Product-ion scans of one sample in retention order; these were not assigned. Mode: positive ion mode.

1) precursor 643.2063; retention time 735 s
LARGE, above 30% of base peak: 643.2062. SMALL, below 10%: 115.9487; 216.0350; 235.0152; 236.9144; 239.2053; 268.0307; 293.2330; 327.1727; 357.1667; 375.1183; 404.1617; 416.1857; 510.1198.

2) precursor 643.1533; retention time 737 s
LARGE, above 30% of base peak: 643.1532. SMALL, below 10%: 216.1338; 217.1079; 234.9976; 375.0898; 376.0950; 416.3901; 454.9587; 455.0236; 464.0079; 511.0801; 536.3866; 566.1349; 567.1296.

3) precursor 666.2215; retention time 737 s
LARGE, above 30% of base peak: 621.1747; 622.1794. MEDIUM, 10-30%: 216.0958; 223.0058; 271.1493; 279.0538; 335.1045; 336.1105; 433.0599; 453.0258; 509.0755; 510.0779; 565.1266; 623.1754.

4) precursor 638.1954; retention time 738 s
LARGE, above 30% of base peak: 223.0035; 271.1487; 279.0538; 335.1040; 453.0223; 509.0749; 510.0774; 565.1230; 621.1744. MEDIUM, 10-30%: 215.0983; 396.9743; 433.0609; 566.1286; 622.1815.

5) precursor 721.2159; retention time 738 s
LARGE, above 30% of base peak: 101.0493; 683.0833. MEDIUM, 10-30%: 121.0461; 180.0696; 184.0335; 184.0521; 217.0669; 271.1406; 314.8734; 509.0707; 565.1314; 667.0477; 684.0875; 685.0601.

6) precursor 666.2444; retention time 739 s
LARGE, above 30% of base peak: 279.0650; 433.0741; 453.0390; 509.0916; 565.1512; 621.1978; 622.1978. MEDIUM, 10-30%: 223.0100; 297.0742; 335.1171; 454.0430; 510.0887; 511.0927; 623.1960.

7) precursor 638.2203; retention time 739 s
LARGE, above 30% of base peak: 223.0104; 279.0657; 509.0917; 565.1443; 621.1967. MEDIUM, 10-30%: 215.1022; 271.1550; 272.1596; 280.0661; 335.1152; 453.0395; 510.0946; 566.1422; 622.1999.

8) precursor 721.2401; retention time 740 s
LARGE, above 30% of base peak: 101.0524; 683.1047. MEDIUM, 10-30%: 89.0442; 102.0661; 102.9455; 161.0505; 184.0408; 283.2446; 306.2231; 454.8044; 524.8667; 669.1498; 684.1089; 685.0991.

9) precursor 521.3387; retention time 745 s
LARGE, above 30% of base peak: 521.3367. MEDIUM, 10-30%: 481.3085. SMALL, below 10%: 141.0725; 151.1045; 184.8932; 188.0810; 195.0554; 195.0776; 242.8402; 258.9850; 293.0307; 332.2292; 352.0977; 482.3108.

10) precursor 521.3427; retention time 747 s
LARGE, above 30% of base peak: 521.3421. MEDIUM, 10-30%: 347.1942; 481.3083. SMALL, below 10%: 112.1272; 129.9976; 191.9213; 195.0875; 196.8964; 222.9431; 261.9386; 272.1808; 291.1330; 413.1380; 482.3028.

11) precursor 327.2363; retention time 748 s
LARGE, above 30% of base peak: 327.2373. MEDIUM, 10-30%: 192.8785; 245.8860; 325.2195. SMALL, below 10%: 109.0695; 109.1048; 121.1122; 131.0086; 210.8958; 215.8915; 229.1463; 232.8744; 236.9008; 310.0885.

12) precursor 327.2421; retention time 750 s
LARGE, above 30% of base peak: 327.2419. MEDIUM, 10-30%: 163.1512; 186.2004; 233.9053; 256.2758; 325.2282. SMALL, below 10%: 115.9730; 126.9694; 165.1209; 178.1332; 213.1044; 232.8678; 279.2263; 287.9767.

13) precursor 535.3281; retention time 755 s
LARGE, above 30% of base peak: 535.3264. MEDIUM, 10-30%: 280.2620; 318.7890; 408.7873; 426.7914. SMALL, below 10%: 175.0117; 213.0375; 336.7991; 343.1670; 379.8198; 397.7769; 426.3244; 449.2222; 469.8148.

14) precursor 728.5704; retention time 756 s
LARGE, above 30% of base peak: 276.2704. MEDIUM, 10-30%: 259.2440; 272.2605; 277.2733; 294.2801; 368.3177; 530.4962; 531.5009; 548.5078. SMALL, below 10%: 264.2699; 273.2633; 350.3083; 532.5089; 710.5585.

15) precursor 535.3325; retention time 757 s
LARGE, above 30% of base peak: 535.3348. MEDIUM, 10-30%: 139.0275; 201.8691; 289.7937; 307.8077; 310.9839; 318.7927; 363.7921; 408.7967; 427.8039; 453.7880; 467.1181; 471.8050. SMALL, below 10%: 123.1224.

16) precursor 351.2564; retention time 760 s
LARGE, above 30% of base peak: 88.0722; 147.0468; 158.1615; 284.2975; 349.1890. MEDIUM, 10-30%: 113.0572; 125.0988; 158.0715; 231.1742; 238.2239; 263.2459; 284.1108; 303.2288; 305.2536.

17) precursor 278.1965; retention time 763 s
LARGE, above 30% of base peak: 149.0256; 278.1974. MEDIUM, 10-30%: 155.0875; 186.1302; 204.0994; 211.1696; 234.1335; 249.1526; 263.1772. SMALL, below 10%: 108.0791; 150.1029; 165.1680; 167.0408; 189.0917.

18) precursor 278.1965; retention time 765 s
LARGE, above 30% of base peak: 149.0260. MEDIUM, 10-30%: 121.0324; 121.0663; 121.1047; 150.0308; 178.0824; 201.1567; 205.1107; 220.1126; 234.1329; 249.1593. SMALL, below 10%: 105.0710; 158.1028; 278.1971.

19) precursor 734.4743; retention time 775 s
LARGE, above 30% of base peak: 454.2540; 734.4742. MEDIUM, 10-30%: 98.0092; 115.0676; 157.1136; 184.8766; 408.7278; 421.7577; 427.1674; 445.2838; 455.2569; 489.2660; 595.3823; 732.4576.

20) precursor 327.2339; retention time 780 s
LARGE, above 30% of base peak: 325.2138; 327.2346. MEDIUM, 10-30%: 215.8912; 217.8856; 220.8746; 228.8957; 230.8781. SMALL, below 10%: 192.8722; 210.8848; 235.8989; 240.8809; 243.8875; 245.8818; 256.8997.

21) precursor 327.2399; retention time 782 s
LARGE, above 30% of base peak: 327.2402. MEDIUM, 10-30%: 210.8929; 222.8771; 233.9047; 325.2190. SMALL, below 10%: 194.8791; 212.8875; 215.8937; 230.8722; 243.8877; 251.9193; 256.8971; 261.9060; 266.1712.

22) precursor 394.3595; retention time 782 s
LARGE, above 30% of base peak: 394.3597. MEDIUM, 10-30%: 134.1005. SMALL, below 10%: 135.1038; 158.9679; 171.0038; 187.0278; 251.1798; 252.1788; 283.7107; 322.2625; 323.2701; 324.2746.

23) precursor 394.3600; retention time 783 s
LARGE, above 30% of base peak: 394.3603. MEDIUM, 10-30%: 134.1013. SMALL, below 10%: 106.0675; 135.1040; 252.1823; 322.2630; 323.2706; 324.2736.

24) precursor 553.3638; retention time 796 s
LARGE, above 30% of base peak: 313.1667; 314.1683; 553.3612. MEDIUM, 10-30%: 262.2428; 295.1960; 299.2603; 368.0229; 551.3304; 551.6093. SMALL, below 10%: 156.0666; 203.0154; 298.3326; 427.3008; 548.5062.

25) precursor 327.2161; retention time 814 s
LARGE, above 30% of base peak: 327.2158. MEDIUM, 10-30%: 215.8797; 217.8733; 220.8618; 233.8830; 235.8850; 243.8757; 245.8694; 325.2067. SMALL, below 10%: 83.0718; 192.8652; 194.8618; 210.8739; 238.8737.

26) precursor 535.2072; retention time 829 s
LARGE, above 30% of base peak: 318.7182; 336.7325; 408.6997; 535.2122. MEDIUM, 10-30%: 318.9353; 361.7108; 365.1290; 365.9575; 381.7157; 397.7108; 426.7072; 428.0170; 453.6838; 471.6839.

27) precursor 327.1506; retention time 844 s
LARGE, above 30% of base peak: 327.1525. MEDIUM, 10-30%: 115.9362; 186.1738; 202.8220; 220.8153; 228.8386; 233.8428; 238.8193; 244.8261; 261.8316; 325.1348. SMALL, below 10%: 210.8333; 222.8119; 245.8184.

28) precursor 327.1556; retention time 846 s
LARGE, above 30% of base peak: 327.1547. MEDIUM, 10-30%: 115.9378; 185.8342; 192.8303; 215.8403; 217.8323; 217.8379; 233.8483; 243.8281; 245.8296; 251.8526; 253.8506; 261.8303; 325.1434.

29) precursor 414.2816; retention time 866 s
LARGE, above 30% of base peak: 414.2810. MEDIUM, 10-30%: 189.9221; 201.0874; 247.9004; 299.1226; 329.1851; 345.1621; 349.1282; 370.1624; 371.1071. SMALL, below 10%: 109.0516; 188.0641; 227.9645; 354.1711.

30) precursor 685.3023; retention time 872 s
LARGE, above 30% of base peak: 685.3030. MEDIUM, 10-30%: 257.0643. SMALL, below 10%: 146.8929; 221.7641; 234.0322; 315.1265; 345.1327; 387.1353; 408.7479; 437.3524; 530.2876; 530.8141; 551.1869; 640.1853.

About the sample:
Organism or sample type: Homo sapiens
Acquired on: maXis
Preparation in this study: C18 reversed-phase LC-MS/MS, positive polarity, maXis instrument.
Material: stool
Method: C18 LC-MS/MS, positive mode, maXis
Clinical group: inflammatory bowel disease
Project: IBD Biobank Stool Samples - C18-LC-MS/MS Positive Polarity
